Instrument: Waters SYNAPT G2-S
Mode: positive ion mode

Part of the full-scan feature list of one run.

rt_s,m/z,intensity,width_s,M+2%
427,481.240,9.0e2,24,-
427,457.238,8.8e2,24,-
427,483.255,6.7e2,37,-
427,401.230,5.9e2,20,-
427,419.242,5.5e2,24,-
427,481.277,4.1e2,40,-
432,493.270,1.7e3,15,-
432,279.232,1.1e3,15,-
432,308.207,1.0e3,24,-
432,337.237,6.3e2,32,-
432,140.993,3.7e2,33,-
436,455.224,2.6e3,17,-
436,485.268,1.9e3,20,-
436,115.964,1.7e3,134,-
436,383.169,1.2e3,28,-
436,471.256,5.6e2,28,-
439,495.254,2.0e3,24,-
439,505.242,7.2e2,28,-
439,515.220,6.6e2,20,-
439,469.277,5.9e2,24,-
439,470.242,5.6e2,25,-
444,419.203,2.8e3,16,-
444,477.207,2.6e3,15,-
444,218.156,6.6e2,25,-
444,257.190,6.6e2,20,-
444,231.137,3.5e2,37,-
444,505.277,3.4e2,21,-
447,515.281,1.6e3,24,-
447,228.269,9.9e2,17,-
447,349.197,7.3e2,28,-
447,149.024,3.7e2,28,-
447,287.161,3.6e2,76,-
447,102.954,2.6e2,28,-
452,537.301,2.6e3,17,-
452,100.957,2.1e3,139,-
452,323.182,1.7e3,20,-
452,471.231,8.0e2,13,-
452,110.009,3.5e2,48,-
452,143.981,3.2e2,48,-
456,329.171,1.8e3,33,-
